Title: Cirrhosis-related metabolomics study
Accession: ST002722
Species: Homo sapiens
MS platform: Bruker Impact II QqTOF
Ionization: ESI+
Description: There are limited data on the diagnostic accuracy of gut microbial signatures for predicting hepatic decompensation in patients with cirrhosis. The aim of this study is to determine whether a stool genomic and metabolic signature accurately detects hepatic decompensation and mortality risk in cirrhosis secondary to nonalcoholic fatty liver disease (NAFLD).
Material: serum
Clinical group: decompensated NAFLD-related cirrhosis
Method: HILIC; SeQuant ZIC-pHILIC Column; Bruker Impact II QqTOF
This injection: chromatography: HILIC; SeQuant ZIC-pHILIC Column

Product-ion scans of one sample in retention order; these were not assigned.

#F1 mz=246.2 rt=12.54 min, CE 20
Ion m/z, Rel. Int.
246.2, 999
88.1, 365
228.2, 222

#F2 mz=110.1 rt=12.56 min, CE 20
Ion m/z, Rel. Int.
82.1, 999
110.1, 898

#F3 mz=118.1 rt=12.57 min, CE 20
Ion m/z, Rel. Int.
118.1, 999

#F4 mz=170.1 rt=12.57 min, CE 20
Ion m/z, Rel. Int.
96.1, 999
124.1, 819
109.1, 485
170.1, 479
95.1, 232
97.1, 201
126.1, 192
83.1, 158

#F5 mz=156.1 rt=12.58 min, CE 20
Ion m/z, Rel. Int.
110.1, 999
83.1, 236
93.0, 139
82.1, 112
156.1, 101
95.1, 77
111.1, 67
99.0, 32
111.1, 29

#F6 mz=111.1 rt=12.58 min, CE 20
Ion m/z, Rel. Int.
82.1, 999
83.1, 681
111.1, 611

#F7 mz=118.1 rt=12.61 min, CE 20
Ion m/z, Rel. Int.
118.1, 999

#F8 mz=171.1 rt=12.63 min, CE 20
Ion m/z, Rel. Int.
96.1, 999
124.1, 602
109.1, 363
95.1, 287
97.1, 237
126.1, 227
83.1, 215

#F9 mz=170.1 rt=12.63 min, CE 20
Ion m/z, Rel. Int.
96.1, 999
124.1, 804
170.1, 568
109.1, 528
95.1, 307
97.1, 245
126.1, 245
83.1, 176

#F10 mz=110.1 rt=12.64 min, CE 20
Ion m/z, Rel. Int.
82.1, 999
83.1, 627

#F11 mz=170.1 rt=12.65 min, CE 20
Ion m/z, Rel. Int.
96.1, 999
124.1, 722
170.1, 575
109.1, 493
97.1, 301
95.1, 295
126.1, 217
83.1, 207

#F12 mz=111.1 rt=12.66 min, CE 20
Ion m/z, Rel. Int.
83.1, 999
111.1, 956
82.1, 865

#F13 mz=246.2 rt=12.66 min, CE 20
Ion m/z, Rel. Int.
246.2, 999
88.1, 267

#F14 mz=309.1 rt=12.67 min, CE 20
Ion m/z, Rel. Int.
273.1, 999
130.1, 592
97.0, 585
225.1, 532
291.1, 478
309.1, 321

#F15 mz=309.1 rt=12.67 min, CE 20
Ion m/z, Rel. Int.
273.1, 999
130.1, 908
291.1, 723
97.0, 647
309.1, 487
208.1, 449
295.2, 425
225.1, 348

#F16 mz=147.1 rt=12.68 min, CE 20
Ion m/z, Rel. Int.
84.0, 999
130.1, 311

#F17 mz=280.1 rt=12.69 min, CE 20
Ion m/z, Rel. Int.
150.1, 999
262.1, 790
216.1, 554

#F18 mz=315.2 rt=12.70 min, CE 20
Ion m/z, Rel. Int.
315.2, 999
193.1, 268
135.1, 140
93.1, 134
313.2, 124

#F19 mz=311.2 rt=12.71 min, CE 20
Ion m/z, Rel. Int.
295.2, 999
311.2, 257
296.2, 248
291.1, 97
273.1, 85
130.1, 82
223.1, 78

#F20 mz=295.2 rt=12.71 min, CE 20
Ion m/z, Rel. Int.
295.2, 999

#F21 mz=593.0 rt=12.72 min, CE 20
Ion m/z, Rel. Int.
248.0, 999
363.0, 741
133.0, 539

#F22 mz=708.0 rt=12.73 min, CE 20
Ion m/z, Rel. Int.
248.0, 999
478.0, 940
363.0, 882
133.0, 709

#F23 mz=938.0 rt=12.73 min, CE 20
Ion m/z, Rel. Int.
593.0, 999
708.0, 821
478.0, 553
595.0, 299
598.0, 258

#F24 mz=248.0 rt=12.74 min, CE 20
Ion m/z, Rel. Int.
133.0, 999
116.0, 604
246.2, 602

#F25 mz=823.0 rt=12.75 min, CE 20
Ion m/z, Rel. Int.
593.0, 999
478.0, 711
248.0, 624
363.0, 468

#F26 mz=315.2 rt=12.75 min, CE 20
Ion m/z, Rel. Int.
315.2, 999
193.1, 319
135.1, 261
313.2, 233
93.1, 168
81.1, 150
259.2, 144
123.0, 121
233.2, 107
299.2, 106
231.1, 102

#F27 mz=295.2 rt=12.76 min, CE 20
Ion m/z, Rel. Int.
295.2, 999

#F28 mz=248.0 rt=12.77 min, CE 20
Ion m/z, Rel. Int.
133.0, 999
116.0, 510
246.2, 503

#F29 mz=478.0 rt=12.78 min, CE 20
Ion m/z, Rel. Int.
248.0, 999
133.0, 926

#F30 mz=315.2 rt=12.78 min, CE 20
Ion m/z, Rel. Int.
315.2, 999
193.1, 356
313.2, 228
81.1, 211
299.2, 196
93.1, 181
135.1, 168
259.2, 118

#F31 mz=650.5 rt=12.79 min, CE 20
Ion m/z, Rel. Int.
133.0, 999
248.0, 746
363.0, 423
478.0, 370

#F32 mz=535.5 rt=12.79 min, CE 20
Ion m/z, Rel. Int.
133.0, 999
248.0, 913

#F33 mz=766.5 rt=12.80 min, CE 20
Ion m/z, Rel. Int.
248.0, 999
133.0, 992
593.0, 706

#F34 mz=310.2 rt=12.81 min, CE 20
Ion m/z, Rel. Int.
295.2, 999
296.2, 172
273.1, 69
297.2, 52
291.1, 44
223.1, 43
130.1, 42

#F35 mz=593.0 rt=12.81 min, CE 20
Ion m/z, Rel. Int.
248.0, 999
363.0, 664
133.0, 422
231.0, 161

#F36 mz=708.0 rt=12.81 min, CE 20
Ion m/z, Rel. Int.
478.0, 999
248.0, 930
363.0, 837
133.0, 588
535.5, 300

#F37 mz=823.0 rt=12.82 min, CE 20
Ion m/z, Rel. Int.
593.0, 999
248.0, 575
594.0, 528

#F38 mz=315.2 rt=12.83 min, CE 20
Ion m/z, Rel. Int.
315.2, 999
193.1, 420
313.2, 233
93.1, 176
299.2, 175
81.1, 153

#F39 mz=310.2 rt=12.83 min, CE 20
Ion m/z, Rel. Int.
295.2, 999
296.2, 258
223.1, 55
130.1, 50
297.2, 40

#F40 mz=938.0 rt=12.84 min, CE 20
Ion m/z, Rel. Int.
593.0, 999
708.0, 487
478.0, 459
598.0, 330

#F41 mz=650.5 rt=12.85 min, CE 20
Ion m/z, Rel. Int.
133.0, 999

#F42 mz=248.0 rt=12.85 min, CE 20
Ion m/z, Rel. Int.
246.2, 999
133.0, 946
116.0, 470
88.1, 251

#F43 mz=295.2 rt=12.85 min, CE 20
Ion m/z, Rel. Int.
295.2, 999

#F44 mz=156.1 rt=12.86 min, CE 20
Ion m/z, Rel. Int.
110.1, 999
83.1, 245
93.0, 147
82.1, 123
156.1, 88
111.1, 68
95.1, 51
111.1, 45

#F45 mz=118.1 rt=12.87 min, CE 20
Ion m/z, Rel. Int.
118.1, 999

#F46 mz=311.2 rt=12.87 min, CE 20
Ion m/z, Rel. Int.
295.2, 999
296.2, 245
311.2, 161
223.1, 79
273.1, 62
291.1, 60
130.1, 51
297.2, 51

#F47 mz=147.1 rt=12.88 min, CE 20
Ion m/z, Rel. Int.
84.0, 999

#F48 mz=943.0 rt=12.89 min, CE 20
Ion m/z, Rel. Int.
598.0, 999
713.0, 969
156.1, 628

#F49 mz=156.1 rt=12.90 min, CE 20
Ion m/z, Rel. Int.
110.1, 999
83.1, 227
93.0, 119
82.1, 105
156.1, 80
95.1, 74
111.1, 51
111.1, 47
99.0, 42

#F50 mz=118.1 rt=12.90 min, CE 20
Ion m/z, Rel. Int.
118.1, 999

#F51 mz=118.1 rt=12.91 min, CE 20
Ion m/z, Rel. Int.
118.1, 999

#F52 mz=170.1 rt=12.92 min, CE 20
Ion m/z, Rel. Int.
96.1, 999
124.1, 533
109.1, 401
170.1, 398

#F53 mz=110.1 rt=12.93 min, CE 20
Ion m/z, Rel. Int.
83.1, 999
82.1, 870
81.0, 703

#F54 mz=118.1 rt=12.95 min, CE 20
Ion m/z, Rel. Int.
118.1, 999

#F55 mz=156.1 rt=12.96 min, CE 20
Ion m/z, Rel. Int.
110.1, 999
83.1, 242
82.1, 127
93.0, 120
95.1, 79
111.1, 74
156.1, 71
111.1, 37
99.0, 29

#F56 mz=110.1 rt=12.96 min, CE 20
Ion m/z, Rel. Int.
83.1, 999
81.0, 814
82.1, 791

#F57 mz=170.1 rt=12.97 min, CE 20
Ion m/z, Rel. Int.
96.1, 999
124.1, 396
170.1, 367
109.1, 319
95.1, 216
83.1, 188
97.1, 187
68.1, 170
126.1, 168

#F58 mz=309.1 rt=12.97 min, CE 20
Ion m/z, Rel. Int.
130.1, 999
295.2, 677
273.1, 670
291.1, 507
309.1, 478
97.0, 458
208.1, 394
225.1, 340

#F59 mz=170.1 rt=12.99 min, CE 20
Ion m/z, Rel. Int.
96.1, 999
170.1, 490
124.1, 456
109.1, 445
95.1, 274
97.1, 235
126.1, 197
83.1, 163

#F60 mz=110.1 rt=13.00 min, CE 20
Ion m/z, Rel. Int.
82.1, 999
83.1, 999
110.1, 971
